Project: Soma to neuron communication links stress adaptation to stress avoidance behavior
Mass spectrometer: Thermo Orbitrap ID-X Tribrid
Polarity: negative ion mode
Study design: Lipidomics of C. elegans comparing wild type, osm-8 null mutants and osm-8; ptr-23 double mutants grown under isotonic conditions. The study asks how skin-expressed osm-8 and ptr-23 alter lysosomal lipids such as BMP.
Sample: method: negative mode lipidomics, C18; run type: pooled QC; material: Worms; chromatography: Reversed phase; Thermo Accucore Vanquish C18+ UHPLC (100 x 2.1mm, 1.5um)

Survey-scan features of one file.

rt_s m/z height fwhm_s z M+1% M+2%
73 419.2645 9.7e4 14 - - -
73 355.2486 9.5e4 23 - - -
73 295.1913 9.3e4 27 - - -
73 307.1913 9.3e4 18 - - -
73 325.1842 8.9e4 12 - - -
73 375.2392 8.7e4 14 - - -
73 523.2755 8.7e4 18 - - -
73 427.1971 8.4e4 17 - - -
73 415.2697 8.0e4 30 - - -
73 393.2127 7.6e4 18 - - -
73 551.3070 7.5e4 11 - - -
73 335.1710 7.3e4 30 - - -
73 453.3219 7.2e4 9 - - -
73 293.1797 7.1e4 11 - - -
73 387.2385 6.9e4 41 - - -
73 517.2288 6.8e4 8 - - -
73 494.2234 6.7e4 18 - - -
73 457.3168 6.5e4 18 - - -
73 385.1785 5.8e4 11 - - -
73 345.1188 5.4e4 15 - - -
74 371.0473 3.4e5 11 - - -
74 421.1549 3.2e5 14 1 35 49
74 299.0060 1.7e5 18 - - -
74 510.9888 1.6e5 18 - - -
74 309.1013 1.5e5 8 - - -
74 333.2282 1.0e5 11 - - -
74 349.1865 9.2e4 11 - - -
74 443.1920 9.0e4 20 - - -
74 563.3072 8.8e4 20 - - -
74 507.2812 8.2e4 14 - - -
74 574.2751 7.6e4 12 - - -
74 290.1325 7.3e4 12 - - -
74 589.2868 7.2e4 6 - - -
74 305.0230 6.9e4 11 - - -
74 321.1916 6.6e4 14 - - -
76 313.0971 2.2e5 9 - - -
77 325.1477 9.5e4 12 - - -
77 514.0177 7.5e4 9 - - -
81 413.1966 2.1e5 15 1 37 -
81 294.1237 1.9e5 12 - - -
81 499.0920 1.2e5 14 - - -
81 279.1090 8.9e4 9 - - -
81 346.2595 6.8e4 14 - - -
81 531.1573 6.7e4 14 - - -
82 498.2622 1.9e5 8 1 39 -
82 424.2466 5.5e4 6 - - -
82 449.0603 5.4e4 11 - - -
84 447.0634 2.1e5 18 - - -
84 267.1964 1.4e5 21 - - -
85 487.2332 4.4e4 11 - - -
85 385.0990 4.4e4 11 - - -
87 448.0948 1.9e5 14 - - -
87 474.2622 1.8e5 9 - - -
87 360.0462 1.1e5 12 - - -
88 300.0255 1.0e5 14 - - -
88 468.2466 5.4e4 14 - - -
90 547.0767 9.6e4 14 - - -
90 361.0440 8.6e4 12 - - -
91 494.2883 5.2e4 11 - - -
91 334.9196 5.0e4 11 - - -
91 472.2465 4.3e4 9 - - -
93 450.2622 2.9e5 9 1 20 -
93 574.3147 1.2e5 12 1 30 -
93 447.0832 4.4e4 12 - - -
94 467.2430 1.6e5 14 - - -
94 394.9404 4.3e4 9 - - -
96 313.0783 2.7e5 12 - - -
96 442.1387 1.9e5 12 - - -
96 379.1432 1.5e5 14 - - -
96 415.1197 1.0e5 11 - - -
96 525.2010 8.0e4 8 - - -
96 439.1643 6.6e4 12 - - -
96 362.1317 6.5e4 14 - - -
96 417.1166 6.2e4 6 - - -
96 493.1360 5.9e4 12 - - -
96 314.0774 5.2e4 11 - - -
97 315.1964 2.7e5 17 1 19 -
97 297.0470 1.1e5 12 - - -
99 326.2335 5.4e4 15 - - -
100 293.0701 2.2e5 12 - - -
100 754.3930 7.8e4 20 1 41 -
100 350.2333 6.0e4 14 - - -
100 463.1655 4.4e4 9 - - -
102 311.1685 9.1e4 12 - - -
105 507.0304 2.3e5 20 1 33 25
105 301.2171 9.6e4 15 - - -
105 453.1565 8.1e4 12 - - -
105 283.0794 5.7e4 11 - - -
105 391.2849 5.1e4 12 - - -
106 682.3332 1.6e5 14 - - -
106 602.3370 1.6e5 12 1 28 -
106 476.2779 8.8e4 8 - - -
106 313.1808 7.7e4 11 - - -
106 522.1136 6.3e4 17 - - -
106 374.0440 5.7e4 11 - - -
106 586.3149 4.9e4 11 - - -
108 314.2335 3.2e5 12 1 22 -
108 315.2539 1.2e5 27 - - -
110 271.2277 4.0e5 24 - - -
110 319.2277 2.3e5 27 1 23 -
110 526.2935 7.0e4 12 - - -
111 302.2335 2.1e5 11 - - -
111 538.3146 1.4e5 11 - - -
111 475.1144 1.0e5 8 - - -
111 580.2654 8.5e4 11 - - -
111 296.2230 6.8e4 12 - - -
111 683.3362 5.7e4 11 - - -
113 383.1380 3.5e5 12 1 10 -
113 445.0659 1.8e5 20 1 23 -
113 289.0928 5.9e4 131 - - -
113 603.3026 5.1e4 38 - - -
114 317.2120 2.0e5 53 1 28 -
114 324.1160 9.5e4 12 - - -
114 698.3667 9.3e4 24 1 43 -
114 341.1236 5.2e4 87 - - -
116 421.2260 1.7e5 8 - - -
117 464.2779 8.8e4 8 - - -
119 474.2622 2.6e5 12 1 27 -
119 436.2466 9.4e4 8 - - -
119 276.1603 7.9e4 11 - - -
120 303.1533 1.1e5 11 - - -
120 462.2622 9.6e4 6 - - -
120 501.0990 7.8e4 15 - - -
120 365.1094 5.6e4 18 - - -
120 499.2909 4.4e4 73 - - -
120 340.2489 4.3e4 8 - - -
122 526.3146 1.8e5 11 1 34 -
122 526.2576 1.1e5 8 - - -
122 564.3302 7.6e4 11 - - -
122 405.2490 7.0e4 18 - - -
122 302.9848 4.5e4 9 - - -
123 293.2120 2.7e5 20 1 19 -
125 321.2433 1.5e5 24 - - -
125 376.2489 1.5e5 12 1 32 -
125 411.2748 4.8e4 9 - - -
125 357.2066 4.6e4 9 - - -
125 726.3981 4.4e4 29 - - -
126 325.1841 1.1e5 12 - - -
128 424.2467 2.7e5 8 - - -
128 346.1445 1.2e5 12 - - -
129 450.2623 2.2e5 8 - - -
129 473.2832 2.2e5 30 1 34 -
129 268.2281 1.4e5 14 - - -
129 256.1997 7.4e4 18 - - -
131 352.2489 1.6e5 11 - - -
131 351.1660 1.6e5 14 - - -
131 644.4022 5.8e4 18 - - -
131 393.1761 5.4e4 29 - - -
131 367.2850 5.3e4 43 - - -
131 288.9940 5.2e4 61 - - -
131 575.0931 4.9e4 50 - - -
131 534.2834 4.7e4 6 - - -
132 552.3304 3.6e5 11 1 25 -
132 374.0436 2.8e5 12 - - -
132 375.0416 1.9e5 11 - - -
132 310.2386 7.3e4 12 - - -
132 317.1545 7.0e4 14 - - -
132 309.2434 5.9e4 49 - - -
132 445.0659 5.2e4 6 - - -
132 409.2955 5.2e4 75 - - -
132 605.3184 4.6e4 14 - - -
132 459.1868 4.4e4 32 - - -
132 293.0701 4.3e4 6 - - -
134 372.2753 1.4e5 11 - - -
134 312.2543 1.0e5 9 - - -
134 684.3487 5.1e4 18 - - -
134 360.1742 4.7e4 132 - - -
134 508.0305 4.6e4 12 - - -
135 516.1575 5.9e4 12 - - -
137 378.2646 2.6e5 14 1 28 -
137 499.3272 4.5e4 58 - - -
138 292.0900 9.4e4 12 - - -
138 345.1187 4.9e4 47 - - -
140 438.2622 3.7e5 8 - - -
140 285.2434 1.7e5 27 - - -
140 442.1386 4.9e4 6 - - -
140 327.1082 4.3e4 18 - - -
141 361.1324 2.9e5 17 - - -
141 257.2120 1.0e5 21 - - -
141 433.3167 5.3e4 17 - - -
143 250.1447 1.0e5 15 - - -
143 764.4138 9.2e4 18 - - -
143 622.3332 5.5e4 8 - - -
143 740.4141 4.4e4 21 - - -
144 489.2688 1.6e5 12 - - -
144 596.3339 1.4e5 8 - - -
144 575.1082 9.1e4 12 - - -
144 700.3826 5.4e4 17 - - -
144 357.1186 4.8e4 55 - - -
146 433.0660 1.3e5 9 - - -
146 732.4088 4.9e4 21 - - -
146 405.1856 4.7e4 12 - - -
148 558.2810 1.2e5 8 - - -
148 330.2648 5.3e4 8 - - -
148 415.3061 4.4e4 87 - - -
149 493.0327 7.7e4 8 - - -
149 433.1711 4.7e4 75 - - -
149 485.2752 4.3e4 35 - - -
151 532.3041 1.7e5 8 - - -
151 565.0675 1.6e5 9 - - -
